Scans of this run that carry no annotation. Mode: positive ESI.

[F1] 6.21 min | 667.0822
142.938	8
164.921	6
184.073	16
189.119	5
211.198	5
262.879	7
286.986	5
299.262	6
365.135	5
381.155	7
470.245	5
486.386	9
509.269	13
510.273	11
540.005	7
542.128	5
622.025	100
623.028	31
624.028	5

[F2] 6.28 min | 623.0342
204.973	5
269.936	5
287.951	7
289.941	6
290.926	6
331.951	13
351.962	9
353.953	7
373.965	5
393.967	20
395.970	6
413.974	21
415.970	15
455.988	20
457.986	8
475.995	25
477.988	46
478.983	5
540.006	100
541.008	13
558.021	32
623.033	81

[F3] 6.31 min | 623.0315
142.938	5
269.937	6
289.942	6
291.941	8
331.948	15
333.950	5
351.960	13
353.955	7
373.964	6
393.971	22
395.963	5
413.975	14
415.977	15
455.992	15
457.980	7
475.992	22
477.988	37
539.874	4
540.005	100
541.008	12
558.015	42
623.030	94

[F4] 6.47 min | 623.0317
141.018	9
165.090	38
177.089	7
191.107	7
205.123	6
269.941	9
274.933	7
289.942	9
331.954	11
351.955	11
391.975	6
393.963	19
413.971	13
415.965	16
445.363	6
455.989	17
475.992	32
477.988	34
540.006	94
541.002	16
558.013	38
623.031	100

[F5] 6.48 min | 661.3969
104.105	3
129.069	2
142.947	3
164.918	7
177.092	3
184.081	4
185.074	3
210.120	2
251.145	2
348.273	2
379.283	2
485.358	100
486.247	3
486.292	6
486.359	31
487.363	4
488.348	3
593.258	4
661.391	12

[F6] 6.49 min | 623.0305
165.088	29
269.939	5
289.943	9
290.920	7
291.938	6
329.949	6
331.950	14
351.962	13
353.951	6
393.918	6
393.969	29
413.983	16
415.976	20
455.984	29
457.991	8
475.994	21
477.989	40
478.983	5
540.007	100
541.013	15
558.018	33
623.032	94

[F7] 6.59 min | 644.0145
136.919	14
142.941	16
154.931	10
164.922	21
172.934	9
184.073	9
185.133	7
190.953	43
195.959	11
208.962	24
213.969	42
232.972	7
459.298	8
521.237	33
521.259	35
522.221	11
522.254	16
539.265	100
540.273	22
541.290	8
557.293	9
644.009	10

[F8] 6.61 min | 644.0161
164.921	12
172.943	10
190.952	49
208.960	24
213.967	29
222.874	8
231.982	7
236.984	7
441.254	6
470.336	5
521.131	6
521.230	38
521.268	30
522.272	14
523.200	6
523.260	11
539.273	100
540.260	23
541.270	16
542.217	5
557.289	13
562.291	6

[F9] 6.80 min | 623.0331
247.934	5
248.977	5
269.939	5
287.949	6
289.944	8
290.923	6
331.953	9
333.949	7
351.958	6
393.970	15
413.973	12
415.973	11
416.949	4
455.932	5
455.986	19
475.991	18
477.988	29
539.895	6
540.006	100
541.007	10
558.011	30
623.031	77

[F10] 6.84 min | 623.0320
204.970	6
287.949	6
289.941	13
291.939	6
311.947	6
331.956	13
333.953	5
351.961	9
353.953	8
393.971	26
413.974	15
415.971	22
455.980	16
457.981	6
475.990	22
477.989	47
478.976	7
540.004	92
541.011	16
558.019	31
620.438	5
623.030	100

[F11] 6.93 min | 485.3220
171.111	2
184.064	2
193.194	2
195.174	2
257.064	1
347.200	3
350.746	2
446.228	2
483.421	3
485.319	100

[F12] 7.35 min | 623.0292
248.971	6
269.935	6
289.939	11
291.942	8
331.955	13
333.946	9
351.960	10
353.954	7
393.969	28
394.967	7
413.978	12
415.963	15
455.986	17
457.977	9
475.993	24
477.986	46
478.979	7
540.006	99
541.010	18
558.016	32
559.015	6
623.035	100

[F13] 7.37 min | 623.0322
289.948	7
291.931	8
309.959	7
329.962	8
331.956	11
333.951	7
351.957	13
353.957	7
391.969	10
393.969	27
395.949	6
411.982	6
413.966	20
415.971	15
455.990	18
457.986	8
475.996	28
477.990	50
540.006	99
541.007	13
558.012	23
623.034	100

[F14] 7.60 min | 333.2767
107.085	8
109.104	6
121.098	20
123.113	8
124.999	12
131.064	6
135.115	9
146.116	6
149.133	6
184.048	14
184.073	100
185.077	7
231.184	6
233.184	6
236.207	6
236.237	35
250.221	6
250.254	6
251.205	7
251.256	8
263.207	6
286.223	6

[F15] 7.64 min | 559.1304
123.082	2
188.071	2
189.168	2
197.068	2
213.157	2
223.060	3
225.040	3
225.071	2
227.017	2
227.044	3
245.146	2
285.010	2
299.070	2
497.248	2
559.131	100

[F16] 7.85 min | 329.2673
95.084	3
96.079	4
109.102	4
121.098	5
125.001	20
184.070	100
185.073	8
202.109	3
250.250	12
251.251	6
264.261	38
265.271	12

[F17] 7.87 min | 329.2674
124.996	7
184.073	100
185.067	4
228.207	3
228.231	4
250.258	3
264.267	54
265.249	6
265.272	10

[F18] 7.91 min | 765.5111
146.924	2
146.978	23
184.070	5
474.473	4
492.472	4
493.468	3
514.456	95
515.312	3
515.461	41
516.479	3
638.319	6
638.449	100
639.406	13
639.456	38
640.446	7
697.363	3
697.419	5
697.518	69
698.521	22
698.631	2
699.514	6

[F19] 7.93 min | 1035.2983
514.458	4
638.449	20
639.445	6
697.525	100
698.526	36
699.532	9

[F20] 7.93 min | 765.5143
146.981	20
184.071	9
474.460	4
492.475	4
514.316	3
514.456	92
515.462	27
516.457	4
638.288	2
638.449	100
639.455	33
640.394	2
640.458	8
697.525	62
698.401	4
698.535	27
699.532	5

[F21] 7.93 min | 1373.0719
198.088	2
638.454	16
639.452	5
697.316	2
697.525	100
698.530	45
699.534	10
1373.078	9

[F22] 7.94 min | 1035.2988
184.074	2
514.460	3
638.450	23
639.454	8
640.452	2
697.525	100
698.528	43
699.529	9

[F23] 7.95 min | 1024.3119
184.016	3
184.073	100
185.073	7
186.073	2
514.464	2
638.445	6
639.465	5
675.546	22
676.552	11
677.555	2
697.401	4
697.521	38
698.440	2
698.530	17
699.534	5

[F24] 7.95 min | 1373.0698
184.073	3
198.090	3
638.448	17
639.462	6
675.547	3
697.528	100
698.528	48
699.531	10
700.524	3
1373.068	8

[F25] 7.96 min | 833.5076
140.070	4
184.074	18
185.072	4
496.320	3
514.410	5
514.457	15
515.450	9
516.467	3
616.407	3
638.452	51
639.404	7
639.464	25
640.456	3
697.289	4
697.330	4
697.531	100
698.367	4
698.422	3
698.528	42
699.468	5
699.520	11
776.593	6

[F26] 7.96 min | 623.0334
269.936	7
290.923	7
291.936	7
329.950	8
331.951	16
351.962	14
352.942	7
373.962	7
393.966	14
395.963	7
411.983	7
413.975	21
415.969	10
416.957	10
455.986	22
457.986	9
475.990	18
477.987	32
540.007	100
541.003	10
558.011	33
623.033	98

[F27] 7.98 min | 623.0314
289.946	9
290.925	8
292.926	7
309.952	7
311.949	12
331.956	17
351.964	9
373.955	9
393.969	32
413.982	21
415.970	15
455.982	24
457.983	9
475.990	22
477.992	51
478.999	7
540.005	100
541.003	14
557.973	8
558.021	30
559.028	9
623.029	81

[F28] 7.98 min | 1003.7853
146.984	6
153.086	3
184.073	7
228.036	3
329.236	3
330.246	4
514.348	4
514.389	4
514.460	26
515.409	6
515.455	12
550.375	2
638.453	53
639.458	26
640.438	3
697.198	3
697.309	3
697.375	4
697.526	100
698.531	45
699.521	3
700.480	3

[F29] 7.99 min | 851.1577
184.074	9
197.199	4
378.925	4
514.469	15
638.455	33
639.460	21
640.461	15
697.524	100
698.522	44
699.511	9
700.519	6
719.492	4
849.510	6

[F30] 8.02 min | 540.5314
95.081	5
140.066	5
190.160	6
200.943	12
256.200	5
256.261	100
257.261	11
264.259	17
274.279	5
278.272	5
280.260	5
281.274	6
283.212	6
283.261	27
283.311	5
284.250	5
284.293	28
294.270	5
311.289	83
312.283	11
312.311	10
540.528	59

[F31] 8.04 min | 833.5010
146.980	34
175.148	7
184.071	71
216.916	6
439.192	7
474.478	6
514.328	6
514.457	81
515.461	19
516.447	12
638.352	10
638.452	100
639.379	6
639.457	32
640.453	9
650.517	7
697.414	16
697.522	90
698.453	7
698.530	24
699.530	14
773.521	7

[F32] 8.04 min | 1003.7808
226.946	3
465.206	4
503.363	3
513.361	23
514.338	6
514.457	4
515.368	4
638.443	17
639.467	6
697.432	16
697.521	100
697.611	4
698.409	4
698.523	33
699.480	5
699.546	9
700.518	5
802.823	4
1003.779	7

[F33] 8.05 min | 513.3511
109.098	3
201.171	3
256.263	10
257.267	4
283.258	9
284.271	3
292.280	2
311.303	3
410.219	3
510.493	2
513.352	100

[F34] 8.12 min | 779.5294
146.980	26
158.965	3
164.992	6
184.069	13
223.098	2
310.913	3
488.486	3
506.513	3
517.476	3
528.473	92
529.477	51
530.468	9
652.143	2
652.468	100
653.360	4
653.470	32
654.473	11
655.481	3
711.544	75
712.534	27
713.544	11
745.491	2

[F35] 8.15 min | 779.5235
146.980	33
184.069	6
393.301	4
413.255	2
488.465	3
506.476	4
528.317	3
528.471	90
529.479	36
530.480	5
638.440	2
652.465	100
653.333	3
653.475	41
654.475	9
710.436	2
711.405	3
711.540	87
712.539	32
713.530	8

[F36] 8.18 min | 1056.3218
184.072	4
528.469	3
652.469	18
653.472	8
697.528	4
699.559	3
711.537	100
712.419	5
712.543	45
713.543	12
714.551	3

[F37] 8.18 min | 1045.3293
184.017	2
184.072	100
185.069	5
198.090	3
528.468	3
638.457	3
652.463	13
653.462	4
689.556	25
690.564	14
691.559	4
697.527	16
698.528	6
699.535	9
700.530	3
711.371	3
711.539	74
712.544	29
713.555	9

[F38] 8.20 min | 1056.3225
184.075	3
528.480	3
652.359	2
652.466	25
653.466	9
711.403	7
711.539	100
712.387	2
712.536	49
713.545	14
714.547	4
779.542	2

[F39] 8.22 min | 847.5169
146.983	13
184.067	14
386.089	4
413.248	5
433.331	4
528.475	79
529.480	36
530.500	6
652.244	5
652.341	9
652.473	91
653.322	5
653.469	40
654.426	6
654.482	14
655.485	5
711.426	10
711.547	100
712.532	37
713.526	10
713.566	7
844.547	4

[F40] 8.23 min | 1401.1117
184.073	7
198.086	6
352.331	2
652.391	4
652.466	22
653.467	11
654.466	2
689.530	3
697.526	5
699.535	5
703.581	3
711.321	4
711.354	4
711.545	100
712.367	3
712.543	57
713.471	4
713.552	9
714.554	2
1401.103	7

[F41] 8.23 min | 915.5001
104.101	3
146.986	5
184.071	6
378.908	4
453.220	6
525.403	3
528.337	3
528.407	5
528.477	25
529.480	16
638.449	3
640.471	5
652.354	5
652.469	68
653.387	3
653.453	18
654.475	5
654.517	3
711.539	100
712.549	47
713.385	3
713.559	9

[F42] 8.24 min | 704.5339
146.978	4
184.073	100
185.072	6
226.954	2
514.463	6
528.468	11
529.472	6
638.450	6
639.445	2
640.470	3
652.469	13
653.468	6
697.516	5
698.533	3
699.521	2

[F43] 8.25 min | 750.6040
184.068	3
189.015	7
301.141	10
302.144	4
360.317	2
413.264	100
414.202	3
414.267	29
415.274	5
454.284	3

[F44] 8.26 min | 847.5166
142.942	2
184.076	8
200.947	3
462.793	2
495.308	3
528.374	3
528.415	3
528.484	12
529.483	2
530.471	4
652.353	4
652.459	41
653.481	13
654.412	2
654.472	4
675.524	2
711.339	2
711.543	100
712.549	42
713.504	6
713.552	9

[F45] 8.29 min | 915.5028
146.977	8
184.076	7
213.140	4
259.148	4
320.872	4
413.276	5
528.415	5
528.473	42
529.406	5
529.434	5
529.482	12
530.469	4
640.439	4
642.500	4
652.466	85
653.397	3
653.467	20
711.540	100
712.465	9
712.549	36
713.470	4
713.552	6

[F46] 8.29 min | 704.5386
146.979	4
184.071	100
185.075	6
226.955	5
514.456	3
515.460	2
516.467	3
528.477	7
529.479	5
638.446	6
640.463	3
652.470	12
653.461	6
654.476	3
697.524	4
699.529	3

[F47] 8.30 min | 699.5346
146.981	19
184.072	100
185.074	7
226.949	3
264.266	5
360.321	33
361.325	12
514.458	36
515.456	15
516.470	17
517.481	8
528.474	16
529.474	5
638.453	17
639.455	11
640.464	15
641.433	3
641.472	3
652.462	9
653.469	4
697.524	6
699.527	3

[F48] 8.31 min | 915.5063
146.977	10
184.072	11
226.954	4
234.905	5
259.169	21
260.170	6
378.913	5
436.869	5
528.475	48
529.405	6
529.476	10
638.445	7
652.359	4
652.475	65
653.470	27
654.459	8
711.304	4
711.354	5
711.541	100
712.551	37
713.488	6
713.555	9

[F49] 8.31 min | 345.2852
124.999	3
184.072	100
185.075	5
186.076	2
242.232	3
242.248	3
264.267	62
265.271	10
278.282	5

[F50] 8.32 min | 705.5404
146.976	6
184.072	100
185.075	6
186.082	3
200.955	3
226.954	5
430.894	3
514.429	5
514.463	7
516.473	4
528.375	3
528.472	19
529.477	5
638.358	4
638.453	13
639.458	7
640.462	4
652.470	13
653.468	5
697.525	9
698.522	7
699.544	6

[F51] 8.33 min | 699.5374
146.979	26
184.071	100
185.072	6
226.952	3
264.263	15
265.266	3
360.320	38
361.328	11
514.457	45
515.457	14
516.472	20
517.479	6
528.473	14
529.474	4
638.362	3
638.451	18
639.454	10
640.463	16
641.470	8
652.464	10
653.476	4
697.522	7

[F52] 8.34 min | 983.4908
146.980	7
226.942	5
228.027	5
360.287	5
378.919	5
446.899	7
528.467	24
529.478	8
638.431	5
652.309	7
652.466	50
653.345	6
653.471	20
654.461	6
697.539	5
711.446	11
711.545	100
712.543	40
713.507	11
713.557	12
780.526	5
838.764	5

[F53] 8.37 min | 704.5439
146.978	6
184.072	100
185.074	11
226.942	4
264.267	7
265.266	4
488.482	3
514.440	2
514.465	2
515.454	3
516.474	3
528.409	3
528.474	12
529.475	4
640.455	2
652.468	9
653.476	3
697.481	2

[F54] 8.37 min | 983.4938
146.978	7
184.068	10
226.951	7
305.974	5
368.872	5
504.878	7
514.888	6
528.464	22
529.485	9
572.844	6
640.465	5
652.368	8
652.475	55
653.467	28
654.447	5
698.543	5
711.464	23
711.544	100
712.480	8
712.547	47
713.455	5
713.521	11

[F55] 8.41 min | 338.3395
95.086	4
97.063	3
97.099	11
107.073	4
121.100	4
124.997	13
128.106	4
135.113	6
147.114	3
149.127	4
151.147	3
156.134	3
170.190	4
177.147	3
184.022	5
184.073	100
212.209	3
254.276	3
264.266	39
265.269	6
278.291	4
338.343	9

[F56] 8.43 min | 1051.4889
146.975	5
184.080	15
200.954	6
226.960	5
528.468	18
529.482	6
638.475	4
640.455	4
652.460	47
653.384	6
653.478	15
654.466	9
677.347	5
697.526	7
699.554	8
711.292	6
711.537	100
712.380	4
712.549	40
713.541	13
725.606	5
782.539	5

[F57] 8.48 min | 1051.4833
135.006	11
184.074	38
226.920	7
226.953	11
310.927	7
337.930	8
404.903	7
528.478	26
529.482	15
638.402	8
639.466	7
652.457	48
653.456	31
654.481	13
655.492	8
697.533	12
698.541	9
711.356	7
711.548	100
712.548	39
713.556	20
714.575	9

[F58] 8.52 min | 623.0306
200.949	8
216.924	9
226.946	10
291.933	7
333.953	8
351.970	13
352.936	8
373.968	11
391.972	9
393.975	22
411.985	8
413.968	9
415.972	18
455.982	20
457.979	13
475.992	33
477.989	47
494.376	8
540.009	100
541.007	11
558.011	26
623.033	85

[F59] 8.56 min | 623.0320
200.950	10
216.919	9
247.934	9
269.937	9
311.949	8
331.949	13
351.958	12
353.951	9
354.931	9
373.972	9
393.974	21
413.976	18
415.971	18
455.985	10
457.964	8
475.988	24
477.991	32
493.339	9
540.008	100
541.016	18
558.017	37
623.027	92

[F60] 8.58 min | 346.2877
125.000	5
184.073	100
185.071	10
242.239	7
264.269	50
265.273	14
266.274	5
278.282	8
279.286	6

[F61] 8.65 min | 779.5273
146.981	28
158.961	14
184.070	28
200.955	19
226.958	10
232.910	16
336.929	8
441.254	8
441.302	16
528.476	92
529.478	38
530.482	17
652.465	100
653.472	42
654.477	45
711.536	90
712.389	8
712.549	25
713.496	10
713.553	23
714.569	9
725.557	8

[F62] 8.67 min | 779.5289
146.981	32
164.916	9
184.073	13
200.954	16
226.943	11
232.907	15
368.877	8
378.901	9
441.301	21
442.309	9
528.470	68
529.474	30
530.490	24
652.399	24
652.469	100
653.468	44
654.485	38
711.541	61
712.490	14
712.554	34
713.551	15
714.547	8

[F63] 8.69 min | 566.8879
139.015	8
158.965	43
160.968	8
209.117	7
221.925	6
226.950	100
227.952	6
282.277	6
311.298	9
312.276	8
312.327	6
336.245	6
362.897	8
362.944	8
379.270	6
491.348	7
507.361	18
508.374	11
527.279	9
563.438	7
564.436	9
564.548	6

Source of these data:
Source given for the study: animalia
Instrument: maXis
Preparation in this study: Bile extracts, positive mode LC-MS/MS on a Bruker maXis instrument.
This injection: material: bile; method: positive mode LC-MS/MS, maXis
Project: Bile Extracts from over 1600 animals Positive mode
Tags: Bile Acids, Animals, Bile Salts
